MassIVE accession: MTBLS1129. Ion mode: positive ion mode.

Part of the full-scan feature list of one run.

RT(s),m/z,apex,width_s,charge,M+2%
291,126.990,4.2e3,5,-,-
291,143.996,2.5e4,109,-,-
291,365.279,5.8e3,2,-,-
292,255.157,3.5e3,3,-,-
292,208.943,6.2e3,118,-,-
294,126.994,4.5e3,5,-,-
294,219.899,3.4e3,14,-,-
295,130.966,2.6e4,110,-,-
295,272.933,7.8e3,10,-,-
296,126.990,4.6e3,3,-,-
298,700.129,1.7e4,3,1,-
298,336.571,8.3e3,4,2,-
298,344.219,6.0e3,3,-,-
298,656.163,4.6e3,4,-,-
298,684.162,1.5e4,3,1,11
298,357.085,1.2e4,4,2,-
298,616.624,1.2e4,2,-,-
298,348.079,1.0e4,3,2,-
298,557.160,5.7e3,3,1,-
299,288.291,8.8e3,7,1,-
299,245.077,4.6e3,3,-,-
300,236.999,4.7e3,4,-,-
301,316.056,1.2e4,2,-,-
301,188.919,1.1e4,1,-,-
301,318.877,1.1e4,2,-,-
301,231.910,9.2e3,3,-,-
301,280.097,6.6e3,2,-,-
301,100.112,4.8e3,3,-,-
301,126.994,4.4e3,4,-,-
301,167.548,3.9e3,45,-,-
302,255.945,1.1e4,19,-,-
302,260.235,3.8e3,2,-,-
302,239.966,7.7e3,11,-,-
302,82.014,5.9e3,120,-,-
302,229.139,3.9e3,5,-,-
303,290.945,3.9e3,115,-,-
304,627.534,3.7e3,54,-,-
305,255.942,1.2e4,2,-,-
305,443.232,3.9e3,2,-,-
306,236.999,5.3e3,16,-,-
306,535.205,1.9e4,2,1,106
306,318.106,1.2e4,3,1,48
307,282.903,3.9e3,14,-,-
307,231.907,6.9e3,3,-,-
308,254.249,9.0e3,2,1,-
310,214.252,1.0e4,3,-,-
310,350.987,5.9e3,4,-,-
310,348.987,5.9e3,4,-,-
311,327.177,9.1e3,3,-,-
311,129.978,3.5e3,122,-,-
312,256.299,6.1e3,3,-,-
312,229.139,3.5e3,6,-,-
312,255.942,1.1e4,4,-,-
312,231.907,6.4e3,6,-,-
312,289.104,3.6e3,3,-,-
312,288.291,3.6e3,2,-,-
312,126.993,4.3e3,3,-,-
313,228.267,5.5e3,3,-,-
314,344.279,7.5e3,2,-,-
315,255.945,1.2e4,57,-,-
316,134.117,5.4e3,115,-,-
316,139.018,5.2e3,126,-,-
316,218.151,4.8e3,46,-,-
316,760.588,3.4e3,4,-,-
316,237.002,4.4e3,3,-,-
316,627.533,4.2e3,14,-,-
316,238.216,5.9e3,3,-,-
317,839.465,4.0e3,3,-,-
317,839.664,3.9e3,3,-,-
317,616.182,3.6e3,4,-,-
317,123.040,1.2e4,126,-,-
317,158.960,1.0e4,113,-,-
317,110.008,1.5e4,107,-,-
318,167.548,3.6e3,88,-,-
319,174.127,2.5e4,3,1,-
319,280.263,2.1e4,2,-,-
320,126.992,4.8e3,2,-,-
320,324.234,9.4e3,3,1,-
321,147.035,3.8e3,123,-,-
323,272.933,8.0e3,25,-,-
323,603.533,3.7e3,59,-,-
324,239.966,8.2e3,56,-,-
325,437.192,2.5e4,3,1,5
325,415.212,8.6e3,3,1,-
325,453.168,7.3e3,3,1,-
325,514.316,3.5e3,3,-,-
325,272.936,7.2e3,4,-,-
326,429.368,2.2e4,2,1,-
326,268.261,4.3e3,3,-,-
326,346.199,1.8e4,3,1,-
327,325.139,1.2e4,2,1,-
327,159.076,1.1e4,3,-,-
327,307.127,9.6e3,3,1,-
327,482.317,8.4e3,2,1,-
327,521.216,6.5e3,3,-,-
327,459.632,5.3e3,2,-,-
327,482.323,7.7e3,3,1,-
328,176.554,3.5e3,64,-,-
328,370.354,3.8e3,17,-,-
328,288.200,1.0e4,3,-,-
329,168.029,3.6e3,3,-,-
329,370.295,7.2e3,2,-,-
329,337.234,5.3e3,4,-,-
329,395.327,3.4e3,2,-,-
329,293.209,6.8e3,3,-,-
330,468.310,9.5e3,3,-,-
330,272.933,7.8e3,45,-,-
331,362.889,2.5e4,2,-,-
331,88.953,2.0e4,2,-,-
331,241.980,1.6e4,3,-,-
331,188.918,1.1e4,1,-,-
331,318.876,1.0e4,1,-,-
331,100.111,3.5e3,2,-,-
331,167.012,1.6e4,84,-,-
331,539.208,1.3e4,2,1,-
331,627.533,4.9e3,17,-,-
332,158.027,2.5e4,126,-,-
332,229.139,3.9e3,16,-,-
332,531.266,4.4e3,3,1,-
332,603.540,3.5e3,2,-,-
332,318.299,1.3e4,4,1,-
332,231.907,6.4e3,11,-,-
333,272.200,1.6e4,3,1,-
333,185.114,6.9e3,71,-,-
333,256.168,4.1e3,3,-,-
333,459.379,6.5e3,3,1,-
334,288.200,1.1e4,3,1,-
334,256.954,3.5e3,34,-,-
335,236.999,5.0e3,20,-,-
335,184.002,1.2e4,113,-,-
335,455.384,8.4e3,3,1,-
335,126.990,4.6e3,8,-,-
336,627.531,4.7e3,19,-,-
337,382.315,1.5e4,3,1,-
337,175.132,7.5e3,3,-,-
337,255.942,1.1e4,2,-,-
337,104.107,2.3e4,3,1,-
337,253.633,2.2e4,3,2,-
337,490.288,1.1e4,3,1,-
337,552.262,6.1e3,3,1,-
337,295.606,3.8e3,2,2,-
339,272.936,7.7e3,3,-,-
340,518.323,1.5e4,3,1,-
340,278.638,4.6e3,3,-,-
341,350.254,6.1e3,5,1,-
341,603.533,3.9e3,22,-,-
341,282.903,3.9e3,30,-,-
341,516.306,3.5e3,3,-,-
341,266.638,7.3e3,3,2,-
341,231.907,6.1e3,10,-,-
341,542.321,5.7e3,2,1,-
341,228.270,2.3e4,3,-,-
341,229.269,3.4e3,3,-,-
342,255.942,1.1e4,6,-,-
342,241.175,3.6e3,3,-,-
343,185.114,6.9e3,35,-,-
343,284.292,6.2e3,2,-,-
343,300.290,2.3e4,3,1,-
343,322.272,9.6e3,2,1,-
343,264.268,4.5e3,2,-,-
344,126.989,4.5e3,39,-,-
344,61.008,7.0e3,106,-,-
344,149.059,1.3e4,3,-,-
346,358.167,5.0e3,2,-,-
346,512.333,4.0e3,2,-,-
346,363.148,3.6e3,2,-,-
346,416.338,8.6e3,4,1,-
346,447.181,4.6e3,3,-,-
346,245.615,4.5e3,3,-,-
347,374.317,1.6e4,2,1,-
347,396.298,4.6e3,2,1,-
347,242.282,6.1e3,3,-,-
348,258.653,6.1e3,4,2,-
348,300.627,3.8e3,3,-,-
348,494.550,1.7e4,2,-,-
348,578.274,1.7e4,3,1,-
348,308.615,9.1e3,3,2,-
348,275.644,7.2e3,4,-,-
348,595.265,5.5e3,3,1,-
348,476.309,3.7e3,2,-,-
348,478.291,1.2e4,8,1,-
349,703.566,3.7e3,4,-,-
349,502.292,1.5e4,4,1,12
349,304.299,1.2e4,3,1,-
349,258.278,1.1e4,2,1,-
350,482.321,8.2e3,3,1,-
350,236.999,4.2e3,47,-,-
350,277.236,1.2e4,3,-,-
350,322.292,8.8e3,3,1,-
350,315.193,3.7e3,2,-,-
351,361.272,4.5e3,8,-,-
351,256.299,5.2e3,3,1,-
351,231.907,5.4e3,4,-,-
352,321.263,2.1e4,3,-,-
352,511.155,1.6e4,3,1,-
352,527.130,9.6e3,3,1,12
352,366.320,5.0e3,3,-,-
352,282.903,3.8e3,16,-,-
352,302.305,1.2e4,3,1,-
352,301.076,3.9e3,39,-,-
352,284.295,4.2e3,3,-,-
352,229.139,3.8e3,6,-,-
352,603.531,3.5e3,10,-,-
353,355.207,4.5e3,3,-,-
353,415.353,1.1e4,3,1,-
353,337.272,5.8e3,11,-,-
353,126.993,4.0e3,3,-,-
353,790.555,3.6e3,44,1,-
354,568.339,4.2e3,3,1,-
354,319.196,3.9e3,3,-,-
354,176.553,3.4e3,29,-,-
354,542.320,1.6e4,2,1,-
354,604.293,7.3e3,3,1,-
354,321.622,5.1e3,3,2,-
354,271.660,4.4e3,3,-,-
354,319.191,4.0e3,3,-,-
355,240.099,3.9e3,3,-,-
355,544.337,2.4e4,3,1,4
355,291.646,7.3e3,3,2,-
356,291.196,9.3e3,3,-,-
356,627.533,4.2e3,25,1,-
356,442.349,5.8e3,4,1,-
356,442.355,6.1e3,4,1,-
356,627.530,4.2e3,4,-,-
356,435.287,3.9e3,5,-,-
357,231.907,5.2e3,4,-,-
357,260.638,1.5e4,3,2,-
357,282.907,3.4e3,3,-,-
357,260.641,1.6e4,2,2,-
357,504.305,8.7e3,5,1,-
357,566.273,4.4e3,2,1,-
358,255.942,9.8e3,2,-,-
358,269.647,3.5e3,3,-,-
358,526.291,2.1e4,2,1,-
358,272.936,6.3e3,2,-,-
358,237.002,4.1e3,2,-,-
359,398.325,1.8e4,4,1,11
359,229.139,3.7e3,3,-,-
359,303.647,1.5e4,3,2,-
360,473.196,1.5e4,3,1,-
360,258.623,1.2e4,3,2,-
360,500.272,1.0e4,3,1,-
360,516.240,8.7e3,2,1,-
360,337.273,8.3e3,3,1,-
360,590.315,6.6e3,4,1,-
360,540.239,3.7e3,2,-,-
360,479.185,7.4e3,3,-,-
360,497.197,6.0e3,3,1,-
360,455.183,4.3e3,4,-,-
360,457.399,9.5e3,3,-,-
360,603.290,9.3e3,4,-,-
360,659.246,5.7e3,5,1,-
360,361.273,4.4e3,4,1,-
361,241.980,1.5e4,2,-,-
361,198.940,1.5e4,1,-,-
361,188.919,1.3e4,2,-,-
361,316.057,1.3e4,3,-,-
361,318.878,1.2e4,2,-,-
361,101.950,1.1e4,1,-,-
361,273.955,6.7e3,1,-,-
361,100.111,5.2e3,2,-,-
361,77.038,4.5e3,2,-,-
361,627.295,1.4e4,2,-,-
361,551.311,1.0e4,2,2,-
361,544.576,4.8e3,2,-,-
361,582.297,4.6e3,3,-,-
361,558.293,2.3e4,2,1,-
361,520.871,2.1e4,2,1,-
361,459.355,1.8e4,3,-,-
361,483.247,1.8e4,2,-,-
361,330.124,1.4e4,4,-,-
361,542.558,1.4e4,2,-,-
361,313.635,1.2e4,3,2,-
361,628.293,1.0e4,2,1,-
361,588.313,8.4e3,3,1,-
361,643.278,6.6e3,4,1,46
361,319.194,6.4e3,4,-,-
361,330.617,6.2e3,2,-,-
361,550.302,5.6e3,2,2,-
361,240.099,5.5e3,4,-,-
361,327.076,4.7e3,3,-,-
361,333.622,4.5e3,3,2,-
361,626.274,4.3e3,3,-,-
361,372.528,4.1e3,2,3,-
361,589.786,4.1e3,2,-,-
361,308.622,3.8e3,4,2,-
361,531.823,3.6e3,3,-,-
361,581.798,3.5e3,2,-,-
362,621.284,2.1e4,3,1,-
363,436.283,1.1e4,5,-,-
364,237.002,4.3e3,3,-,-
364,239.966,8.1e3,14,-,-
364,703.578,5.3e3,3,-,-
364,125.085,4.0e3,10,-,-
365,255.945,1.0e4,5,-,-
365,282.907,3.6e3,3,-,-
365,231.906,6.3e3,17,-,-
366,448.341,2.0e4,3,1,-
366,255.942,1.0e4,4,-,-
366,466.292,4.3e3,3,-,-
367,99.513,5.1e3,52,-,-
367,217.101,3.5e3,6,-,-
367,235.169,2.1e4,3,-,-
367,370.353,7.9e3,73,-,-
367,125.087,4.4e3,3,-,-
368,273.646,9.3e3,3,2,-
368,528.307,4.0e3,3,1,-
368,760.587,7.0e3,3,-,-
368,376.330,5.9e3,3,1,-
368,449.198,4.1e3,3,-,-
369,476.272,6.8e3,3,1,-
369,449.192,4.0e3,3,-,-
369,246.623,9.9e3,3,-,-
369,492.244,5.1e3,3,1,-
369,165.989,4.5e3,35,-,-
369,301.071,3.7e3,2,-,-
369,570.356,1.4e4,3,1,6
369,546.353,5.4e3,3,1,-
369,304.653,4.5e3,3,2,-
369,184.984,4.1e3,50,-,-
370,276.654,1.7e4,3,2,-
370,268.660,1.6e4,4,2,-
370,478.327,1.5e4,3,1,-
370,336.219,1.4e4,3,1,-
370,518.553,1.0e4,2,-,-
370,459.246,9.7e3,3,-,-
370,280.170,8.2e3,3,2,-
370,496.859,6.4e3,2,-,-
370,295.192,6.3e3,3,-,-
370,507.325,3.6e3,2,2,-
370,279.233,2.5e4,3,-,-
370,515.313,2.2e4,2,2,-
370,496.743,2.2e4,2,-,-
370,240.099,1.8e4,3,-,-
370,534.292,1.8e4,2,1,9
370,597.281,1.8e4,3,1,-
370,268.656,1.6e4,3,-,-
370,603.297,1.5e4,2,1,-
370,301.633,1.0e4,3,2,-
370,564.311,8.1e3,3,1,29
370,318.621,5.9e3,3,-,-
370,340.319,4.9e3,4,-,-
370,586.306,4.4e3,3,-,-
370,318.118,4.2e3,3,-,-
371,457.276,1.6e4,3,1,-
371,452.317,4.0e3,3,-,-
372,435.285,6.0e3,23,-,-
373,259.631,5.3e3,4,-,-
373,502.289,3.7e3,6,1,-
373,229.139,3.6e3,6,-,-
373,184.002,9.8e3,4,-,-
373,475.214,3.8e3,5,-,-
373,301.075,3.6e3,5,-,-
373,272.936,6.7e3,3,-,-
373,282.903,3.8e3,11,-,-
374,332.330,5.1e3,3,1,-
374,160.985,4.9e3,8,-,-
374,218.151,3.9e3,6,-,-
374,112.978,1.2e4,126,-,-
374,303.231,1.2e4,3,1,-
375,272.933,6.7e3,3,-,-
375,504.308,5.9e3,3,1,-
375,796.539,1.6e4,3,1,11
375,125.084,4.6e3,12,-,-
375,73.532,4.3e3,108,-,-
375,801.496,3.8e3,2,1,-
376,292.655,1.9e4,3,2,-
376,757.467,1.6e4,3,1,-
376,316.229,5.4e3,3,-,-
376,331.180,4.2e3,2,-,-
376,375.203,8.0e3,3,1,-
376,313.554,3.8e3,1,-,-
376,560.226,3.4e3,2,-,-
377,151.096,1.2e4,2,-,-
377,473.267,1.1e4,2,2,-
377,490.222,1.0e4,3,-,-
377,568.334,9.8e3,3,1,-
377,380.335,9.6e3,2,1,-
377,329.210,8.7e3,3,1,-
377,538.242,8.5e3,2,-,-
377,365.134,6.3e3,2,1,-
377,282.277,5.9e3,3,-,-
377,691.461,4.8e3,3,-,-
377,555.231,4.3e3,2,-,-
377,510.215,3.9e3,3,-,-
377,729.414,3.7e3,4,-,-
377,491.237,3.5e3,3,-,-
377,401.288,3.5e3,3,-,-
377,255.628,1.5e4,2,-,-
377,433.229,5.5e3,3,1,-
377,454.678,5.2e3,2,-,-
377,472.213,4.8e3,3,-,-
377,513.265,1.3e4,2,2,-
377,505.277,5.7e3,2,2,-
377,604.302,5.3e3,5,-,-
377,472.774,3.8e3,3,-,-
377,945.524,3.6e3,2,1,-
378,486.299,1.1e4,3,2,-
378,502.345,9.7e3,5,-,-
378,647.435,9.0e3,4,-,-
